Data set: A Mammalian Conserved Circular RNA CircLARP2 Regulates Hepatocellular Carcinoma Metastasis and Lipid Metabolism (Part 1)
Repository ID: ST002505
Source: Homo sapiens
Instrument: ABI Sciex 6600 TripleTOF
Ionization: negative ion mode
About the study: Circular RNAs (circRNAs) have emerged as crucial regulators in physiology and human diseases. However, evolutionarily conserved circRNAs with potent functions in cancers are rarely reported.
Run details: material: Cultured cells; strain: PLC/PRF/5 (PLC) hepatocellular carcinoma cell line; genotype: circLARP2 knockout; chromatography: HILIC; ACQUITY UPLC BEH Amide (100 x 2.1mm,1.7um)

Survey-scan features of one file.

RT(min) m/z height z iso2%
7.81 541.051 1.2e3 - -
7.81 300.978 1.1e3 - -
7.82 468.030 8.7e3 - -
7.82 425.081 8.4e3 - -
7.82 384.985 4.5e3 - -
7.82 406.047 1.6e3 - -
7.82 370.053 1.2e3 - -
7.82 421.074 1.1e3 - -
7.83 226.943 8.1e3 - -
7.83 491.009 5.4e3 - -
7.83 244.952 4.4e3 - -
7.83 156.936 3.6e3 - -
7.83 205.034 2.7e3 - -
7.83 157.123 1.8e3 - -
7.83 448.003 1.8e3 - -
7.83 514.037 1.4e3 - -
7.83 431.145 1.3e3 - -
7.83 938.127 1.3e3 - -
7.83 457.542 1.2e3 - -
7.83 80.963 1.1e3 - -
7.83 171.139 1.1e3 - -
7.83 128.034 1.1e3 - -
7.84 336.974 7.9e3 - -
7.84 439.981 2.5e3 - -
7.84 468.560 2.4e3 - -
7.84 589.051 1.5e3 - -
7.84 438.021 1.5e3 - -
7.84 411.008 1.2e3 - -
7.86 563.032 9.7e3 1 -
7.86 629.055 7.1e3 1 -
7.86 497.003 5.1e3 1 -
7.86 246.942 4.8e3 - -
7.86 376.914 1.9e3 - -
7.86 396.992 1.4e3 - -
7.87 378.931 1.2e3 - -
7.87 717.995 1.2e3 - -
7.87 408.988 1.2e3 - -
7.87 651.102 1.2e3 - -
7.88 604.922 9.3e3 - -
7.88 370.935 8.6e3 - -
7.88 332.109 7.4e3 1 -
7.88 774.078 6.2e3 1 17
7.88 592.021 5.2e3 - -
7.88 626.907 4.2e3 1 -
7.88 540.049 3.4e3 - -
7.88 796.056 2.4e3 - -
7.88 522.043 2.3e3 - -
7.88 504.084 1.8e3 1 -
7.88 940.867 1.6e3 - -
7.88 563.978 1.5e3 - -
7.88 998.216 1.4e3 - -
7.88 676.959 1.3e3 - -
7.88 500.907 1.3e3 - -
7.88 642.886 1.2e3 - -
7.88 918.885 1.2e3 - -
7.88 664.120 1.2e3 - -
7.88 718.007 1.2e3 - -
7.89 247.056 6.8e3 - -
7.89 312.948 5.4e3 - -
7.89 615.003 4.4e3 1 -
7.89 332.924 4.4e3 - -
7.89 581.009 2.6e3 - -
7.89 272.957 2.1e3 - -
7.89 192.990 1.9e3 - -
7.89 457.012 1.7e3 - -
7.89 593.033 1.1e3 - -
7.89 290.061 1.1e3 - -
7.90 476.963 6.9e3 - -
7.90 211.001 6.0e3 - -
7.90 317.029 3.4e3 - -
7.90 154.974 3.2e3 - -
7.90 477.543 2.4e3 - -
7.90 515.011 1.6e3 - -
7.91 289.033 6.5e3 - -
7.91 445.014 1.9e3 - -
7.91 318.096 1.6e3 - -
7.92 620.056 9.9e3 - -
7.92 359.031 2.6e3 - -
7.92 716.943 1.8e3 - -
7.92 354.983 1.5e3 - -
7.92 515.073 1.3e3 - -
7.92 738.935 1.2e3 - -
7.94 505.984 3.5e3 - -
7.94 462.962 2.9e3 - -
7.94 567.057 2.4e3 - -
7.94 408.979 1.4e3 - -
7.94 830.025 1.4e3 - -
7.94 549.068 1.3e3 - -
7.94 509.020 1.1e3 - -
7.94 248.024 1.1e3 - -
7.95 111.008 9.3e3 1 -
7.95 604.071 7.6e3 - -
7.95 482.967 4.8e3 - -
7.95 806.997 4.0e3 1 -
7.95 505.976 3.4e3 - -
7.95 483.109 2.8e3 - -
7.95 661.133 2.6e3 - -
7.95 694.967 2.3e3 - -
7.95 609.080 1.5e3 - -
7.95 502.923 1.3e3 - -
7.96 384.984 7.2e3 - -
7.96 424.975 5.6e3 - -
7.96 322.046 3.3e3 - -
7.96 348.103 2.3e3 - -
7.96 828.981 1.8e3 - -
7.97 535.042 6.7e3 - -
7.97 481.984 2.2e3 - -
7.97 542.934 1.8e3 - -
7.97 195.040 1.8e3 - -
7.97 486.044 1.7e3 - -
7.97 502.915 1.1e3 - -
7.98 566.053 6.6e3 - -
7.98 522.961 3.2e3 - -
7.98 380.014 2.6e3 - -
7.98 414.999 1.4e3 - -
7.98 500.963 1.4e3 - -
7.98 274.141 1.2e3 - -
7.98 583.058 1.1e3 - -
7.98 295.985 1.1e3 - -
7.99 389.043 8.4e3 - -
7.99 401.731 4.6e3 1 -
7.99 640.141 3.6e3 - -
7.99 477.051 2.1e3 - -
7.99 305.018 1.6e3 - -
8.00 634.069 6.8e3 - -
8.00 574.994 1.7e3 - -
8.00 400.001 1.6e3 - -
8.00 324.027 1.2e3 - -
8.01 480.980 8.8e3 - -
8.01 229.013 2.9e3 - -
8.01 158.927 2.3e3 - -
8.01 388.945 2.2e3 - -
8.02 612.122 2.4e3 - -
8.03 633.579 2.6e3 - -
8.03 388.115 2.0e3 - -
8.03 583.131 1.8e3 - -
8.04 601.005 7.9e3 - -
8.04 587.009 4.8e3 - -
8.04 184.037 3.2e3 - -
8.04 499.058 1.7e3 - -
8.04 595.016 1.4e3 - -
8.04 605.019 1.4e3 - -
8.04 157.126 1.4e3 - -
8.05 578.203 2.0e3 - -
8.05 545.984 1.2e3 - -
8.06 683.167 9.0e3 - -
8.06 732.045 3.4e3 - -
8.06 653.587 1.7e3 - -
8.06 196.893 1.4e3 - -
8.06 319.035 1.4e3 - -
8.08 273.002 4.2e3 - -
8.08 942.136 3.9e3 - -
8.09 328.046 8.5e3 - -
8.09 388.063 4.6e3 - -
8.09 610.111 3.4e3 - -
8.09 330.062 3.4e3 - -
8.09 321.069 2.7e3 - -
8.09 622.557 2.0e3 - -
8.09 80.964 2.0e3 - -
8.09 370.052 2.0e3 - -
8.09 388.943 1.9e3 - -
8.09 527.965 1.8e3 - -
8.09 336.881 1.4e3 - -
8.09 638.067 1.3e3 - -
8.09 563.044 1.1e3 - -
8.10 723.041 4.1e3 - -
8.10 576.029 3.8e3 - -
8.10 582.116 3.1e3 - -
8.10 308.978 2.4e3 - -
8.10 368.059 2.0e3 - -
8.10 484.098 1.1e3 - -
8.11 644.159 9.5e3 - -
8.11 691.012 6.4e3 1 -
8.11 334.876 6.4e3 - -
8.11 158.925 6.3e3 - -
8.11 243.028 5.6e3 - -
8.11 254.912 4.5e3 - -
8.11 178.884 2.3e3 - -
8.11 478.551 2.0e3 - -
8.11 381.982 1.6e3 - -
8.11 618.100 1.5e3 - -
8.11 604.061 1.4e3 - -
8.11 138.020 1.3e3 - -
8.11 316.873 1.2e3 - -
8.11 79.957 1.1e3 - -
8.12 62.964 9.5e3 - -
8.12 238.890 6.2e3 - -
8.12 414.849 3.8e3 - -
8.12 422.088 3.5e3 1 -
8.12 174.946 2.8e3 - -
8.12 136.965 2.5e3 - -
8.12 855.187 2.5e3 - -
8.12 216.930 2.3e3 - -
8.12 292.927 2.0e3 - -
8.12 464.024 1.9e3 - -
8.12 198.917 1.8e3 - -
8.12 129.019 1.6e3 - -
8.12 171.006 1.6e3 - -
8.12 247.041 1.5e3 - -
8.12 642.564 1.4e3 - -
8.12 265.146 1.1e3 - -
8.13 334.880 5.5e3 - -
8.13 442.019 4.3e3 1 -
8.13 504.943 3.8e3 - -
8.13 424.989 3.7e3 - -
8.13 533.019 3.2e3 - -
8.13 229.009 2.6e3 - -
8.13 80.962 1.7e3 - -
8.13 462.102 1.6e3 - -
8.13 196.898 1.2e3 - -
8.13 482.260 1.1e3 - -
8.14 595.025 4.4e3 1 -
8.14 885.117 3.6e3 1 -
8.14 490.944 1.8e3 - -
8.14 467.095 1.3e3 - -
8.14 522.046 1.2e3 - -
8.14 542.929 1.1e3 - -
8.15 296.984 8.1e3 1 -
8.15 416.972 3.9e3 - -
8.15 358.088 3.4e3 - -
8.15 461.154 3.2e3 - -
8.15 515.159 3.2e3 - -
8.15 1130.470 2.2e3 - -
8.15 295.985 2.2e3 - -
8.15 308.977 2.2e3 - -
8.15 918.343 1.9e3 - -
8.15 78.718 1.5e3 - -
8.15 407.100 1.3e3 - -
8.15 638.035 1.2e3 - -
8.15 523.055 1.2e3 - -
8.16 620.021 9.4e3 1 -
8.16 300.048 7.0e3 1 -
8.16 742.080 3.5e3 - -
8.16 362.085 3.2e3 - -
8.16 643.114 2.6e3 - -
8.18 686.045 8.4e3 - -
8.18 323.027 5.5e3 1 -
8.18 424.074 2.8e3 - -
8.18 567.049 2.1e3 - -
8.18 691.107 1.4e3 - -
8.18 664.118 1.3e3 1 -
8.18 609.079 1.2e3 - -
8.18 433.120 1.2e3 - -
8.19 479.146 4.9e3 1 -
8.19 497.100 4.5e3 - -
8.19 609.225 1.7e3 - -
8.19 619.131 1.6e3 - -
8.19 389.045 1.1e3 - -
8.20 305.070 9.6e3 2 -
8.20 966.276 6.0e3 1 -
8.20 481.980 4.7e3 - -
8.20 306.076 3.6e3 - -
8.20 272.087 3.1e3 - -
8.20 593.134 2.8e3 - -
8.20 615.144 2.7e3 - -
8.20 683.165 2.6e3 - -
8.20 794.212 2.2e3 - -
8.20 707.228 1.5e3 - -
8.20 406.997 1.4e3 - -
8.20 604.176 1.3e3 - -
8.20 626.142 1.2e3 - -
8.21 427.078 9.0e3 - -
8.21 304.058 4.1e3 - -
8.21 633.124 3.4e3 1 -
8.21 378.012 2.9e3 - -
8.21 388.123 2.3e3 - -
8.21 173.104 2.2e3 - -
8.21 625.158 1.7e3 - -
8.21 587.137 1.3e3 - -
8.22 112.011 2.2e3 - -
8.22 659.056 1.9e3 - -
8.22 533.176 1.5e3 - -
8.22 625.165 1.4e3 - -
8.22 352.095 1.2e3 - -
8.22 757.045 1.1e3 - -
8.23 535.093 5.6e3 - -
8.23 304.063 2.8e3 - -
8.23 932.351 2.3e3 - -
8.23 535.585 2.2e3 2 -
8.23 85.029 1.8e3 - -
8.23 281.039 1.8e3 - -
8.23 205.035 1.3e3 - -
8.24 368.060 6.2e3 - -
8.24 193.024 4.4e3 - -
8.25 147.029 2.3e3 - -
8.25 157.123 2.0e3 - -
8.26 463.102 4.3e3 - -
8.26 744.148 3.0e3 - -
8.26 927.216 2.2e3 - -
8.26 561.074 2.1e3 - -
8.26 1110.282 1.5e3 1 -
8.26 842.129 1.3e3 1 -
8.26 1025.188 1.1e3 1 -
8.28 646.169 5.0e3 - -
8.28 791.281 2.1e3 - -
8.28 154.998 1.1e3 - -
8.29 740.193 4.0e3 - -
8.29 744.141 2.8e3 - -
8.29 918.332 1.5e3 - -
8.30 122.985 4.2e3 - -
8.30 976.344 1.6e3 1 -
8.30 296.039 1.5e3 1 -
8.31 608.213 4.5e3 - -
8.31 829.237 3.6e3 1 11
8.31 380.015 3.5e3 - -
8.31 1012.300 2.2e3 1 -
8.31 87.009 1.8e3 - -
8.32 244.059 4.2e3 - -
8.32 241.059 3.3e3 - -
8.32 628.158 2.6e3 - -
8.32 239.018 2.5e3 - -
8.32 130.998 2.0e3 - -
8.32 190.427 1.5e3 - -
8.32 1195.375 1.3e3 - -
8.32 428.086 1.1e3 - -
8.32 174.012 1.1e3 - -
8.33 221.060 7.3e3 1 -
8.33 247.041 1.1e3 - -
8.34 911.294 1.4e3 - -
8.36 929.301 2.9e3 1 -
8.36 1129.334 1.2e3 - -
8.38 145.098 8.0e3 - -
8.38 338.991 4.9e3 1 -
8.40 211.003 1.1e3 - -
8.45 545.172 1.7e3 2 -
8.45 190.429 1.1e3 - -
8.46 1091.356 1.8e3 1 21
8.46 308.980 1.2e3 - -
8.47 426.023 5.6e3 - -
8.47 131.082 1.8e3 - -
8.47 1031.332 1.6e3 1 -
8.49 304.062 1.3e3 - -
8.51 426.082 4.6e3 - -
8.53 626.200 3.4e3 2 -
8.53 596.192 1.9e3 - -
8.53 1193.383 1.5e3 1 -
8.57 112.012 1.2e3 - -
8.57 243.029 1.2e3 - -
8.57 427.026 1.1e3 - -
8.59 565.048 5.2e3 - -
8.59 131.083 1.5e3 - -
8.60 707.233 5.1e3 2 -
8.60 698.225 1.4e3 - -
8.60 329.020 1.4e3 1 -
8.60 798.766 1.3e3 2 -
8.60 484.100 1.2e3 1 -
8.60 757.752 1.1e3 - -
8.61 677.222 2.3e3 2 -
8.61 612.144 1.9e3 1 -
8.61 304.061 1.1e3 - -
8.62 217.003 2.5e3 1 -
8.63 788.248 1.5e3 1 -
8.63 613.141 1.1e3 1 -
8.64 788.261 2.0e3 2 -
8.64 758.251 1.2e3 2 -
8.65 300.047 2.2e3 - -
8.65 483.104 1.6e3 - -
8.65 295.992 1.3e3 - -
8.65 402.011 1.3e3 - -
8.66 296.984 2.1e3 - -
8.74 174.946 3.0e3 - -
8.76 236.902 3.0e3 - -
8.76 293.996 2.3e3 - -
8.80 293.999 2.3e3 - -
8.81 204.033 1.9e3 - -
8.81 234.913 2.9e3 - -
8.81 515.297 1.5e3 - -
8.81 248.026 1.2e3 - -
8.81 296.989 1.2e3 - -
8.83 217.003 2.0e3 - -
8.85 385.007 1.3e3 - -
8.86 482.102 5.7e3 - -
8.86 372.970 1.9e3 1 15
8.86 515.292 1.4e3 - -
8.86 173.104 1.5e3 - -
8.86 295.994 1.5e3 - -
8.87 131.083 1.3e3 - -
8.88 193.027 2.0e3 - -
8.88 204.036 1.6e3 - -
8.90 346.053 2.0e3 - -
8.90 248.023 1.4e3 1 -
8.91 293.996 2.4e3 - -
8.91 368.061 2.0e3 - -
8.91 323.025 1.1e3 - -
8.95 427.078 1.9e3 1 -
8.96 515.293 1.7e3 - -
8.96 190.018 1.1e3 - -
8.97 171.139 1.2e3 - -
8.97 247.039 1.5e3 - -
8.98 683.271 2.4e3 - -
8.99 483.103 1.2e3 - -
8.99 346.055 2.1e3 1 -
9.00 350.106 2.7e3 - -
9.00 426.082 2.5e3 - -
9.00 204.033 2.1e3 - -
9.00 295.998 1.4e3 - -
9.00 193.023 2.0e3 - -
9.01 217.005 2.0e3 - -
9.01 236.902 1.2e3 - -
9.01 147.031 1.1e3 - -
